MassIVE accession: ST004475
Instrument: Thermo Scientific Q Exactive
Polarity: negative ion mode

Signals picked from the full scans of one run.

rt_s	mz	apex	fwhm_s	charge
345	116.929	7.0e4	4	-
345	195.051	6.1e4	3	-
345	144.045	5.2e4	7	-
345	114.020	5.0e4	9	-
345	278.929	4.8e4	5	-
345	130.051	4.4e4	5	-
345	87.020	4.3e4	6	-
345	284.268	3.6e4	5	-
346	203.028	3.8e5	2	-
346	158.939	1.8e5	4	-
346	94.981	1.6e5	7	-
346	311.168	1.2e5	10	-
346	277.129	6.5e4	2	-
346	418.974	2.4e5	2	-
346	500.977	2.1e5	2	-
346	278.986	2.0e5	2	-
346	157.087	1.6e5	11	-
346	240.992	1.5e5	3	-
346	316.979	6.4e4	3	-
346	102.056	6.3e4	6	-
347	282.057	3.8e5	3	-
347	118.970	3.3e5	2	-
347	299.006	3.2e5	3	-
347	446.063	3.0e5	2	-
347	381.009	2.7e5	4	-
347	463.012	2.3e5	2	-
347	328.984	2.0e5	3	-
347	180.957	1.9e5	4	-
347	528.066	1.5e5	4	-
347	122.024	1.0e5	6	-
347	157.123	1.0e5	7	-
347	364.060	3.1e5	4	-
347	813.015	2.5e5	4	-
347	365.032	1.6e5	4	-
347	171.027	1.5e5	4	-
347	822.006	1.4e5	6	-
347	282.975	1.3e5	14	-
347	137.991	1.1e5	3	-
348	386.787	3.3e5	3	-
348	203.032	3.0e5	6	-
348	82.003	2.4e5	15	-
348	97.027	1.9e5	2	-
348	468.709	1.7e5	3	-
349	986.009	1.5e5	4	-
349	280.978	3.8e5	9	-
349	619.019	2.0e5	3	-
349	563.013	1.9e5	8	-
350	551.443	3.1e5	4	-
350	225.027	2.7e5	15	-
350	141.178	2.7e5	4	-
350	850.524	2.6e5	3	-
350	364.979	2.0e5	6	-
350	921.548	1.9e5	7	-
350	197.043	1.8e5	4	-
350	635.015	1.8e5	3	-
350	575.996	6.7e4	5	-
350	362.982	3.9e5	6	-
350	633.538	2.9e5	4	-
350	768.521	2.6e5	5	-
350	632.526	2.2e5	6	-
350	757.544	2.1e5	3	-
350	374.006	1.6e5	6	-
351	891.024	4.0e5	4	1
351	577.549	6.4e4	12	-
351	200.972	6.3e4	5	-
351	141.178	3.0e5	2	-
351	209.999	2.6e5	10	-
351	171.103	7.3e4	3	-
351	701.022	6.9e4	10	-
352	550.618	3.7e5	6	-
352	472.037	3.2e5	6	-
352	636.043	2.2e5	7	-
352	645.517	2.2e5	7	-
352	444.985	2.0e5	6	-
352	691.187	1.7e5	8	-
352	526.987	1.7e5	3	-
352	714.428	9.4e4	4	-
353	308.031	3.6e5	12	-
353	155.032	1.6e5	12	-
353	139.748	7.7e4	6	-
353	85.595	5.5e4	9	-
353	921.047	3.1e5	7	-
353	198.975	2.7e5	7	-
354	390.034	3.7e5	10	-
354	551.447	3.3e5	7	-
354	897.499	3.3e5	15	-
354	932.025	3.2e5	6	-
354	537.016	3.2e5	10	-
354	304.946	5.8e4	4	-
354	850.524	2.4e5	6	-
354	633.547	1.6e5	7	-
354	140.009	1.5e5	6	-
355	171.027	1.4e5	4	-
355	223.058	1.7e5	3	-
355	304.967	1.4e5	4	-
355	97.026	7.3e4	4	-
355	608.990	6.8e4	6	-
355	125.993	6.4e4	12	-
356	140.910	2.9e5	4	-
356	140.989	2.2e5	4	-
356	550.615	2.1e5	6	-
356	141.045	1.8e5	8	-
356	973.026	1.6e5	9	-
356	891.526	1.5e5	2	-
356	113.993	1.2e5	7	-
356	292.003	7.1e4	10	-
356	469.704	4.5e4	3	-
356	604.014	2.5e5	7	-
356	686.519	2.2e5	7	-
356	130.060	1.7e5	4	-
356	157.012	1.2e5	4	-
356	224.130	8.1e4	13	-
357	141.285	1.4e5	8	-
358	468.701	3.6e5	7	-
358	82.003	3.1e5	5	-
358	428.022	2.0e5	4	-
358	447.034	1.4e5	6	-
358	973.527	1.4e5	2	-
359	305.197	3.2e5	3	-
359	809.522	2.9e5	6	-
359	387.274	2.1e5	2	-
359	615.995	2.0e5	6	-
359	692.072	2.0e5	5	-
359	226.027	1.8e5	18	-
359	627.018	7.8e4	8	-
359	528.066	3.7e5	9	-
359	124.002	3.6e5	19	-
359	727.521	2.5e5	3	-
359	463.012	2.4e5	12	-
359	304.963	1.2e5	10	-
359	493.994	1.1e5	5	-
360	891.024	2.9e5	4	-
360	140.749	1.2e5	5	-
360	97.027	7.3e4	10	-
360	404.003	5.5e4	3	-
360	417.322	3.4e5	37	-
360	140.857	2.8e5	6	-
360	780.000	2.0e5	6	2
360	986.010	1.4e5	4	-
360	545.015	1.1e5	12	-
360	140.009	1.1e5	9	-
361	381.009	3.0e5	17	-
361	201.057	2.4e5	15	-
361	143.076	1.2e5	5	-
362	697.998	2.1e5	5	-
362	553.011	2.1e5	7	-
362	182.955	1.2e5	3	-
362	534.493	4.5e4	6	-
362	610.069	1.8e5	3	-
362	591.025	1.8e5	8	-
362	130.061	1.8e5	3	-
362	510.025	1.3e5	4	-
362	635.015	1.1e5	11	-
362	862.003	9.9e4	7	-
363	390.294	1.4e5	20	-
363	365.063	1.2e5	5	-
363	575.494	5.5e4	6	-
363	616.496	4.1e4	5	-
363	180.957	1.7e5	14	-
363	468.706	1.6e5	4	-
363	111.020	1.5e5	4	-
363	264.016	1.3e5	7	-
363	533.991	1.1e5	6	-
363	171.027	1.1e5	5	-
363	535.290	3.5e4	4	-
364	245.043	2.9e5	6	-
364	138.988	2.8e5	31	-
364	142.996	1.8e5	17	-
364	316.979	9.4e4	15	-
364	398.982	4.3e4	6	-
364	74.024	3.6e5	5	-
364	469.351	9.6e4	4	-
364	791.980	9.5e4	5	-
364	128.045	9.4e4	56	-
364	519.347	9.2e4	14	-
364	199.009	9.1e4	8	-
364	140.749	8.9e4	8	-
364	157.012	8.7e4	3	-
364	72.009	7.7e4	6	-
364	750.980	6.9e4	5	-
365	365.031	8.4e4	3	-
365	238.994	2.3e5	20	-
365	122.022	1.4e5	12	-
365	120.017	9.7e4	8	-
365	411.991	8.2e4	9	-
365	709.978	7.4e4	7	-
365	566.042	7.1e4	6	-
365	403.234	6.5e4	2	-
365	657.498	6.5e4	6	-
366	419.228	7.8e4	3	-
367	265.075	2.6e5	9	-
367	130.061	2.4e5	50	-
367	246.981	1.8e5	38	-
367	283.029	1.7e5	18	-
367	386.785	1.3e5	5	-
367	111.045	7.6e4	10	-
367	141.286	6.9e4	6	-
367	648.046	3.5e4	3	-
367	307.998	2.3e5	14	-
367	320.034	2.3e5	8	-
367	402.037	1.7e5	6	-
367	180.038	7.2e4	10	-
367	301.166	7.0e4	6	-
367	586.973	6.3e4	7	-
367	926.964	5.6e4	4	-
367	778.991	5.2e4	3	-
368	114.936	3.8e5	6	-
368	225.994	2.7e5	12	-
368	238.031	1.5e5	8	-
368	484.040	1.3e5	4	-
368	137.061	6.7e4	7	-
368	627.975	5.8e4	6	-
368	105.017	3.6e5	8	-
368	137.991	9.0e4	26	-
368	405.213	7.9e4	6	-
368	283.060	7.0e4	3	-
368	346.260	6.7e4	3	-
368	333.192	4.7e4	5	-
369	390.001	3.1e5	11	-
369	472.003	1.3e5	6	-
369	437.239	1.2e5	5	-
369	241.108	6.8e4	5	-
369	453.234	6.4e4	5	-
369	473.074	6.1e4	6	-
369	335.090	5.5e4	5	-
369	109.030	5.5e4	7	-
369	461.275	5.0e4	5	-
369	186.038	4.7e4	3	-
369	475.255	3.8e4	4	-
369	329.160	3.7e4	5	-
369	328.984	2.1e5	22	-
369	379.197	1.6e5	6	-
369	309.068	1.6e5	5	-
369	333.155	1.3e5	5	-
369	163.024	1.2e5	7	-
369	321.155	1.0e5	6	-
369	375.202	9.7e4	5	-
369	82.003	9.2e4	6	-
369	391.197	8.7e4	3	-
369	391.071	7.8e4	3	-
369	321.192	6.6e4	6	-
369	165.028	6.5e4	3	-
369	387.202	6.4e4	6	-
369	359.208	5.6e4	3	-
369	335.171	5.6e4	6	-
369	844.963	5.6e4	5	-
369	331.176	5.6e4	6	-
369	151.076	5.3e4	4	-
369	194.988	5.1e4	3	-
369	395.192	4.9e4	4	-
369	125.061	4.8e4	2	-
369	762.959	4.6e4	6	-
369	511.275	4.5e4	4	-
369	461.239	4.5e4	5	-
369	221.155	4.4e4	5	-
370	113.061	2.9e5	9	1
370	259.091	2.1e5	3	-
370	97.066	1.6e5	9	-
370	305.160	1.5e5	7	-
370	317.160	1.3e5	5	-
370	246.042	1.3e5	3	-
370	259.118	1.1e5	6	-
370	361.187	9.8e4	5	-
370	197.049	9.3e4	8	-
370	95.050	7.9e4	5	-
370	299.150	7.7e4	5	-
370	277.129	7.5e4	5	-
370	373.187	7.1e4	3	-
370	357.192	6.4e4	4	-
370	273.134	6.2e4	5	-
370	239.060	6.0e4	9	-
370	347.171	5.6e4	6	-
370	338.998	5.6e4	5	-
370	435.223	5.5e4	3	-
370	417.213	5.3e4	3	-
370	247.119	4.8e4	4	-
370	680.958	4.8e4	7	-
370	377.182	4.8e4	3	-
370	393.213	4.6e4	5	-
370	403.264	4.6e4	5	-
370	535.312	4.5e4	3	-
370	119.077	4.5e4	11	-
370	217.108	4.4e4	6	-
370	92.034	4.4e4	41	-
370	303.181	4.0e4	3	-
370	493.265	3.8e4	4	-
370	110.036	3.7e4	72	-
371	155.071	3.0e5	10	-
371	159.002	1.9e5	7	-
371	459.327	1.8e5	12	1
371	164.039	1.8e5	13	-
371	363.203	1.8e5	11	1
371	325.184	1.4e5	5	-
371	168.066	1.3e5	6	-
371	215.051	1.0e5	12	-
371	421.244	9.4e4	6	-
371	352.213	9.4e4	4	-
371	419.229	8.6e4	4	-
371	244.130	7.9e4	2	-
371	215.065	7.7e4	2	-
371	433.244	7.4e4	4	-
371	477.270	7.0e4	6	-
371	495.281	7.0e4	6	-
371	345.192	6.9e4	4	-
371	377.218	6.4e4	6	-
371	249.016	6.3e4	2	-
371	449.239	6.0e4	4	-
371	243.124	5.8e4	8	-
371	140.009	5.7e4	2	-
371	167.071	5.1e4	12	-
371	379.233	4.8e4	3	-
371	289.129	4.7e4	3	-
371	256.996	4.7e4	6	-
371	315.145	4.5e4	8	-
371	231.087	4.2e4	5	-
371	291.145	4.1e4	6	-
371	319.140	4.1e4	4	-
371	196.011	4.0e4	2	-
371	263.150	3.9e4	2	-
371	415.233	3.7e4	7	-
371	116.935	4.0e5	6	-
371	230.039	3.3e5	8	-
371	279.092	2.1e5	12	-
371	99.045	1.4e5	7	-
371	193.065	7.7e4	14	-
371	319.176	6.9e4	6	-
371	320.092	5.7e4	5	-
371	532.982	5.5e4	12	-
371	275.150	5.3e4	9	-
371	223.045	4.3e4	6	-
371	195.103	4.3e4	6	-
371	389.218	4.0e4	5	-
371	318.974	3.8e4	8	-
372	418.325	8.0e4	17	-
372	347.103	6.5e4	9	-
372	598.954	4.0e4	6	-
372	163.040	3.7e4	12	-
372	463.255	3.6e4	6	-
372	124.052	3.6e4	25	-
372	151.051	3.5e4	24	-
372	115.921	3.5e4	4	-
372	119.976	1.7e5	15	-
372	148.906	1.4e5	3	-
373	224.166	8.7e4	9	-
373	162.940	6.3e4	6	-
373	165.939	4.1e4	21	-
373	158.939	2.5e5	19	-
373	450.980	6.8e4	8	-
373	368.977	6.1e4	15	-
373	168.002	5.6e4	7	-
374	163.941	8.8e4	18	-
374	142.075	8.2e4	12	-
374	99.047	7.2e4	38	-
374	132.930	6.5e4	17	-
374	220.996	6.1e4	23	-
374	118.030	4.0e4	27	-
375	87.020	6.4e4	14	-
375	235.974	5.9e4	13	-
375	127.015	3.8e4	26	-
375	219.007	3.7e4	22	-
375	191.108	3.5e4	8	-
376	164.042	2.2e5	17	-
376	135.045	1.3e5	218	-
376	101.981	1.3e5	8	-
376	130.931	1.2e5	33	-
376	148.970	9.7e4	7	-
376	202.029	5.3e4	20	-
376	112.999	5.3e4	32	-
376	154.942	4.5e4	4	-
376	121.039	4.5e4	8	-
376	118.994	4.3e4	6	-
376	136.040	4.2e4	199	-
376	185.155	3.4e4	5	-
376	150.921	2.7e5	19	-
376	152.919	1.2e5	21	-
376	253.086	1.2e5	7	-
376	157.994	9.5e4	25	-
376	149.024	5.3e4	195	-
376	114.921	4.3e4	24	-
376	434.948	4.0e4	11	-
376	142.925	3.6e4	14	-
377	135.971	8.5e4	19	-
377	103.025	8.5e4	19	-
377	122.025	6.8e4	23	-
377	131.091	4.3e4	56	-
378	116.929	4.0e5	15	-
378	145.087	5.9e4	28	-
378	159.887	2.7e5	15	-
378	124.984	1.5e5	10	-
378	117.929	5.0e4	17	-
378	80.917	3.6e4	6	-
379	88.004	2.6e5	19	-
379	213.015	6.0e4	19	-
379	98.949	3.7e4	15	-
379	159.939	1.6e5	13	-
379	203.023	9.1e4	26	-
379	141.001	8.9e4	6	-
379	286.974	7.1e4	21	-
379	352.945	5.2e4	16	-
379	201.983	4.6e4	12	-
